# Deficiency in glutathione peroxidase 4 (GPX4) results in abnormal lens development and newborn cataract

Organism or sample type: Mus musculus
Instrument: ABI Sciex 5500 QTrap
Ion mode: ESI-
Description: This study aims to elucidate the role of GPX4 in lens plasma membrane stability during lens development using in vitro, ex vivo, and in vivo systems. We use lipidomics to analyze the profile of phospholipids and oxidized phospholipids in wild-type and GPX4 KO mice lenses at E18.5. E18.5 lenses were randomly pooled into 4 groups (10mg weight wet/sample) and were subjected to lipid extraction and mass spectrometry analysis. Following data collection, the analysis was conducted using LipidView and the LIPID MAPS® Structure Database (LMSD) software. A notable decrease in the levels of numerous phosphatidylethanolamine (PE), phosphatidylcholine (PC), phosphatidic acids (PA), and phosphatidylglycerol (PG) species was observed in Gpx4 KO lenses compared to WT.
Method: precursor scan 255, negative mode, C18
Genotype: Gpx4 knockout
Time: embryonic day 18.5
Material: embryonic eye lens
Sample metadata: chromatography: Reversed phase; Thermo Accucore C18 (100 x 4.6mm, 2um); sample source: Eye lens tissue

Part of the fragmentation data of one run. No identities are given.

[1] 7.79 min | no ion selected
strong (>30%): 301.31 358.57 393.07 418.09
medium (5-30%): 323.38 351.06 397.72 427.24 447.18 510.88

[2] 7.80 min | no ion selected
strong (>30%): 301.35 350.95 393.35 399.67 418.86 435.61 473.00 511.31
medium (5-30%): 319.21 358.92

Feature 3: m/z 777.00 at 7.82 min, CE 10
strong (>30%): 528.93 552.96 572.90 592.93 612.90 756.85 776.87
medium (5-30%): 512.90 526.90 616.94

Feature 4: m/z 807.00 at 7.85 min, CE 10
strong (>30%): 477.03 554.99 582.90 622.86 662.90 666.86 726.86 766.88 806.80 807.00

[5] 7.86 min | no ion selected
strong (>30%): 301.11 511.61
medium (5-30%): 322.94 351.27 374.50 435.50 471.71 529.36 538.10 613.78

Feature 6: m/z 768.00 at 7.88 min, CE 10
strong (>30%): 255.21 390.97 441.98 523.96 565.55 603.83 619.94 647.86 728.03 767.97

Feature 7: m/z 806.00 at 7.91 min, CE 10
strong (>30%): 376.95 406.01 410.15 475.95 497.86 517.90 557.91 665.89 726.04 806.03

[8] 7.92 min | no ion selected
strong (>30%): 301.16 323.09 351.05 358.81 418.93 512.00 537.80 613.76 778.59
medium (5-30%): 661.50

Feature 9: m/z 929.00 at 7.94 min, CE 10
strong (>30%): 325.08 359.08 372.95 375.01 459.04 584.89 620.91 624.89 644.88 928.81

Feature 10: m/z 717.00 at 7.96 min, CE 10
strong (>30%): 468.93 472.94 512.88 532.92 556.90 636.87 656.86 676.96 696.85 716.89

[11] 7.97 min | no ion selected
strong (>30%): 300.96 322.43 341.00 358.45
medium (5-30%): 362.71 379.95 407.40 415.00 457.31 804.64

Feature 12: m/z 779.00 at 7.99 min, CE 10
strong (>30%): 488.88 534.93 555.02 574.92 594.88 614.92 658.86 718.85 758.90 778.90

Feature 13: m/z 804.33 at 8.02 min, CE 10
strong (>30%): 281.21 386.90 744.44
medium (5-30%): 112.97 255.19 506.20 619.91 745.12 763.80 784.80

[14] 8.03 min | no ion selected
strong (>30%): 368.88 401.11 440.88 493.12 531.44 778.56 805.14
medium (5-30%): 319.50 334.86 680.00

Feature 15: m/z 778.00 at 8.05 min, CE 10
strong (>30%): 255.23 533.98 573.95 633.85 637.97 653.85 677.81 718.37 757.84 778.00

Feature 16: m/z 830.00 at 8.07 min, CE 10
strong (>30%): 503.00 581.99 605.86 620.92 643.89 829.89
medium (5-30%): 489.05 542.97 645.89 769.90

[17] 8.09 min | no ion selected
strong (>30%): 302.33 354.93 358.85 388.15 419.30 777.59 806.60
medium (5-30%): 324.00 377.40 405.80

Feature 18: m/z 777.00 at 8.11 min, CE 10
strong (>30%): 366.99 403.05 411.05 428.87 464.96 512.88 546.95 552.92 696.90 776.89

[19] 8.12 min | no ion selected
strong (>30%): 321.36 340.00 358.75 403.89 417.73 439.50 540.23 598.00 613.94 643.33

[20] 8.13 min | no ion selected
strong (>30%): 321.09 350.79 386.93 463.86 476.43 597.62 613.66 658.93 670.80 716.75

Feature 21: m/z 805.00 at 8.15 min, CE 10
strong (>30%): 422.95 444.88 516.93 598.92 600.91 640.99 680.88 684.86 784.86 804.86

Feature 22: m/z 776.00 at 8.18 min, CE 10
strong (>30%): 461.87 551.97 571.97 591.89 609.85 611.88 695.86 755.87 775.84
medium (5-30%): 377.11

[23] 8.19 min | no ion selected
strong (>30%): 507.30
medium (5-30%): 302.62 378.64 398.12 402.82 426.82 463.58 482.86 597.29
weak (<5%): 341.60

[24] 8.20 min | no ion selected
strong (>30%): 507.47
medium (5-30%): 341.00 355.33 436.00 613.82 681.07
weak (<5%): 358.88 378.29 398.00 466.00

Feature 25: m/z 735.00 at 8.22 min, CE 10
strong (>30%): 490.94 506.93 510.94 550.91 614.90 674.89 694.87 714.90 734.85
medium (5-30%): 530.93

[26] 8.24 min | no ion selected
strong (>30%): 322.61 419.15 507.51
medium (5-30%): 319.47 339.93 358.92 369.21 463.09 742.00 805.14

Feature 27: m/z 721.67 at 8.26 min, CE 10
strong (>30%): 309.01 390.96 444.98 477.84 537.93 557.98 573.90 601.90 661.94 721.93

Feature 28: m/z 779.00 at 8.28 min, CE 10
strong (>30%): 354.90 388.93 574.90 598.87 618.99 638.96 698.85 718.82 758.76 778.87

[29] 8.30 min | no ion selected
strong (>30%): 359.03 407.54 779.38
medium (5-30%): 324.00 340.92 398.88 418.50 434.86 512.83 531.68

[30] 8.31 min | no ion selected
strong (>30%): 321.08 358.91 778.96
medium (5-30%): 334.00 340.33 351.00 389.25 411.29 466.00 506.71

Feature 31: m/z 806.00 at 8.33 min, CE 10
strong (>30%): 381.98 521.93 599.83 621.90 645.84 661.91 725.96 745.85 785.93 805.85

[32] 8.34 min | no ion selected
strong (>30%): 301.18 322.10 359.27 449.18 789.25
medium (5-30%): 385.40 406.54 486.00 718.43 778.90

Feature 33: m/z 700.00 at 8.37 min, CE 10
strong (>30%): 426.95 443.96 465.94 531.95 552.05 555.92 590.12 599.97 679.89 699.90

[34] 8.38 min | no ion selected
strong (>30%): 301.47 321.31 339.00 359.05 378.50 399.33 778.08
medium (5-30%): 391.57 463.57 806.86

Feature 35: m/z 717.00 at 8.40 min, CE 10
strong (>30%): 332.95 470.98 550.96 556.91 572.87 596.92 616.85 636.95 696.96 716.88

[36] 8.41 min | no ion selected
strong (>30%): 301.10 319.36 338.17 358.78 363.18 426.83 532.18 808.70
medium (5-30%): 414.00 639.50

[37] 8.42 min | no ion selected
strong (>30%): 322.27 339.13 359.08 386.71 406.86 419.11 444.50 448.86 778.89 805.62

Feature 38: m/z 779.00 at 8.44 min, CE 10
strong (>30%): 384.95 430.90 534.91 554.91 658.95 698.87 718.90 738.90 758.84 778.93

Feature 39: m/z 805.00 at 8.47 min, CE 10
strong (>30%): 410.93 500.93 519.05 540.88 680.86 684.88 686.90 744.91 784.82 804.89

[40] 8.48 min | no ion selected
strong (>30%): 322.14 359.04 373.50 405.33 413.82 418.31 423.25 766.00 779.10 791.14

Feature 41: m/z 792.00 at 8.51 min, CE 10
strong (>30%): 474.02 507.93 567.89 671.96 711.88 732.49 771.89 791.83
medium (5-30%): 647.93 731.89

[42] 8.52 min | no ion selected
strong (>30%): 302.11 322.15 385.27 418.25 492.60 524.33 532.14 704.60 778.88 807.18

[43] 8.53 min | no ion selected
strong (>30%): 359.08 404.27 549.00 778.00
medium (5-30%): 301.36 319.25 340.86 354.43 700.17 718.33

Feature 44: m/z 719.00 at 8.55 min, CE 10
strong (>30%): 370.98 414.96 514.88 534.95 554.94 574.96 598.89 638.91 698.92 718.85

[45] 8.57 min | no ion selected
strong (>30%): 319.90 341.30 358.89 403.67 436.50 478.31 532.20 778.29
medium (5-30%): 420.00 718.18

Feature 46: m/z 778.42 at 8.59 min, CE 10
strong (>30%): 255.24 480.25 718.39
medium (5-30%): 387.05 501.00 554.01 573.88 594.85 697.99 778.04

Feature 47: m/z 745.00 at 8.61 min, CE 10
strong (>30%): 500.91 704.87 724.95 744.83
medium (5-30%): 420.92 459.85 476.97 530.86 644.83 684.93

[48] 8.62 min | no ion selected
strong (>30%): 314.58 358.29 391.13 422.00 430.12 490.67 563.00 805.50
medium (5-30%): 385.60 396.91

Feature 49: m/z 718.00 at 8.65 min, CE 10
strong (>30%): 355.89 400.94 430.01 494.00 513.95 657.91 697.94 717.87
medium (5-30%): 329.05 453.93

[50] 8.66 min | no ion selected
strong (>30%): 303.57 321.80 339.25 358.72 418.88 428.25 512.00 805.25
medium (5-30%): 442.60 450.75

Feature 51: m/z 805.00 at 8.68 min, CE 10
strong (>30%): 281.25 540.96 560.89 600.89 620.96 684.88 706.95 724.90 784.88 804.87

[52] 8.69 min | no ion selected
strong (>30%): 326.86 358.97 383.50 406.00 428.85 442.00 446.00 573.25 718.29 778.30

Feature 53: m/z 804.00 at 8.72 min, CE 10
strong (>30%): 255.24 480.23 508.17 511.98 539.96 619.95 744.41 783.89
medium (5-30%): 604.02 704.08

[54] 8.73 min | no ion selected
strong (>30%): 303.25 319.73 351.00 359.04 362.00 405.00 419.00 472.25 753.57 779.22

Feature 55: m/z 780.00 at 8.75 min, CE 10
strong (>30%): 377.10 381.10 435.90 455.86 528.02 535.93 656.00 699.87 719.90 779.90

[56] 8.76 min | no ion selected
strong (>30%): 322.36 359.00 418.80 472.38 487.00 512.00 593.00 744.75 805.71
medium (5-30%): 369.57

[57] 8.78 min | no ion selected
strong (>30%): 318.08 360.20 418.82 443.30 513.18 593.00
medium (5-30%): 323.57 341.80 497.58 627.00

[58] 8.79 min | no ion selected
strong (>30%): 321.71 339.24 358.92 405.00 438.83 446.91 465.00 514.90 602.00 778.43

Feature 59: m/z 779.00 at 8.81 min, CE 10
strong (>30%): 514.91 530.95 534.87 554.87 574.88 594.93 612.90 698.85 758.89 778.89

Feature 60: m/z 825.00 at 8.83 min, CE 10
strong (>30%): 377.01 452.91 520.97 560.93 600.86 660.91 764.84 804.90 824.92
medium (5-30%): 432.95

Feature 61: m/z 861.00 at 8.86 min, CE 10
strong (>30%): 496.91 556.93 616.91 656.99 660.87 740.98 760.85 800.46 820.77 860.82

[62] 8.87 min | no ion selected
strong (>30%): 344.33 357.67 360.91 366.00 379.40 404.73 533.50 720.50 778.76 805.73

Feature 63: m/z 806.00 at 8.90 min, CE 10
strong (>30%): 255.26 323.98 448.96 498.01 541.88 581.91 725.85 745.85 785.88 805.96

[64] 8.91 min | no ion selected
strong (>30%): 341.29 359.17 378.00 403.00 476.00 779.00
medium (5-30%): 381.88 446.60 700.75 792.00

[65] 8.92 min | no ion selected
strong (>30%): 341.09 359.12 365.00 387.31 399.14 447.47 459.25 469.33 595.64 805.31

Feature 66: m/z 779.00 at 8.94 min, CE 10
strong (>30%): 430.92 514.90 534.92 570.91 574.86 594.85 614.95 658.94 674.90 778.86

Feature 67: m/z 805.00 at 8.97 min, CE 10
strong (>30%): 386.99 440.94 476.94 492.90 521.00 600.90 640.91 684.86 784.84 804.89

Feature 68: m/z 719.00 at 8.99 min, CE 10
strong (>30%): 618.92 658.88 698.88 718.92
medium (5-30%): 466.92 474.91 494.93 514.95 534.98 678.85

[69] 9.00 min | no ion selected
strong (>30%): 321.79 358.92 399.67 434.00 501.50 548.00 778.83 804.89
medium (5-30%): 513.25 560.75

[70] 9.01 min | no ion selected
strong (>30%): 323.27 339.74 358.62 387.09 418.79 533.40 562.00 631.00 879.00
medium (5-30%): 369.60

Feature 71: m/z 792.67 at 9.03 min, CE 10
strong (>30%): 336.98 378.95 512.89 531.08 588.93 627.06 628.85 692.89 732.91 792.78

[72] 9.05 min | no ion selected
strong (>30%): 302.64 323.12 339.07 354.75 359.05 379.80 398.90 427.20 701.00
medium (5-30%): 778.71

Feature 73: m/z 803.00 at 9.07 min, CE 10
strong (>30%): 315.04 339.03 498.89 596.90 602.95 782.83 802.88
medium (5-30%): 418.96 556.92 578.87

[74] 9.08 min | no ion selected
strong (>30%): 358.83 718.79 764.00 778.31 805.26
medium (5-30%): 335.12 408.00 417.11 421.85 531.80

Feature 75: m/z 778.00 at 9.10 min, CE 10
strong (>30%): 255.27 715.26 718.35
medium (5-30%): 330.95 400.93 468.85 480.13 513.91 633.91 777.98

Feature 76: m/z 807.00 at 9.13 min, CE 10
strong (>30%): 369.09 414.96 456.94 538.83 562.90 602.88 622.91 746.90 766.88 806.84

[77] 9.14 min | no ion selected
strong (>30%): 320.80 358.56 368.25 419.00 803.25
medium (5-30%): 338.38 428.60 499.00 532.29 779.00

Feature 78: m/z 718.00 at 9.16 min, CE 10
strong (>30%): 353.10 370.05 424.96 520.10 533.96 553.87 637.91 677.95 697.89 717.92

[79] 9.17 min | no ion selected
strong (>30%): 302.50 320.00 332.00 358.52 364.75 387.57 404.83 491.41 548.18 805.60

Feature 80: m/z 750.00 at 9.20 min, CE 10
strong (>30%): 398.91 432.93 452.84 566.01 583.88 603.85 625.87 689.94 709.90 749.88

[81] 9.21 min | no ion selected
strong (>30%): 318.50 342.53 359.05 403.53 539.12 719.00 778.76
medium (5-30%): 424.60 450.57 806.14

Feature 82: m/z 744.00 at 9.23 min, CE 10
strong (>30%): 360.06 519.91 580.00 683.90 703.86 743.85
medium (5-30%): 374.03 521.97 559.89 663.96

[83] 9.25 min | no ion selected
strong (>30%): 319.00 359.24 386.58 426.29 695.33
medium (5-30%): 301.67 368.82 405.22 467.75 566.91

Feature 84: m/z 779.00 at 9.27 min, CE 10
strong (>30%): 341.00 534.90 554.93 574.90 619.01 678.89 698.84 738.95 758.92 778.85

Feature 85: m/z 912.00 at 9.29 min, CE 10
strong (>30%): 512.85 539.87 555.81 575.83 613.80 668.10 687.86 727.88 747.80 851.83

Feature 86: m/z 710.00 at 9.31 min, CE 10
strong (>30%): 305.02 330.98 372.95 378.97 428.09 465.89 505.90 545.85 689.95 709.92

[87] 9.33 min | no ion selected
strong (>30%): 314.78 358.79 370.12 406.12 446.00 622.00 749.90 807.00
medium (5-30%): 302.70 428.36

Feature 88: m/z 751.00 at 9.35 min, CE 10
strong (>30%): 438.96 506.98 538.96 546.93 566.96 589.00 631.00 710.79 730.89 750.86

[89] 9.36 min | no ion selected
strong (>30%): 358.73 418.88 465.25 778.33
medium (5-30%): 330.00 397.11 438.00 442.29 539.50 760.25

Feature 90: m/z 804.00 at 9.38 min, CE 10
strong (>30%): 255.22 471.99 500.01 593.98 621.89 663.89 683.84 703.85 744.37 803.92

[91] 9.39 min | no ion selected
strong (>30%): 339.36 358.78 420.00 440.81
medium (5-30%): 335.00 387.50 398.65 498.29 795.86 806.33

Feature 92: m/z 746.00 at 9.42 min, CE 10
strong (>30%): 449.87 621.92 625.92 665.93 685.91 705.90 725.92 745.92
medium (5-30%): 481.92 645.88

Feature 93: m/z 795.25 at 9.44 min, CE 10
strong (>30%): 401.00 438.97 470.98 490.91 550.89 590.87 674.95 714.84 774.86 794.93

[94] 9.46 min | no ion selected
strong (>30%): 344.33 359.12 370.00 444.47 510.00 551.25 718.36 751.46 779.04 804.71

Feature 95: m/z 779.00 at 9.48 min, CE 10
strong (>30%): 255.24 405.04 468.88 534.91 550.89 555.00 593.05 658.87 758.85 778.89

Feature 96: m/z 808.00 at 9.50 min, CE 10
strong (>30%): 458.00 493.94 667.99 787.91 807.88
medium (5-30%): 561.79 687.89 707.95 747.92 767.84

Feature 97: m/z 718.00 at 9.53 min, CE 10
strong (>30%): 313.33 493.94 597.92 677.92 717.87
medium (5-30%): 372.99 513.91 577.90 617.89 697.91

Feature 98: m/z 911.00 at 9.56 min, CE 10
strong (>30%): 305.04 550.90 552.96 567.06 586.89 602.87 626.98 630.95 910.74 910.96

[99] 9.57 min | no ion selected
strong (>30%): 359.21 386.00 591.24 778.71 805.74
medium (5-30%): 302.75 314.83 377.25 582.00 718.08

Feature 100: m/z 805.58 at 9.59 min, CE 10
strong (>30%): 389.20 481.27 745.39 745.54 805.29 805.59
medium (5-30%): 255.23 417.15 623.25 805.78
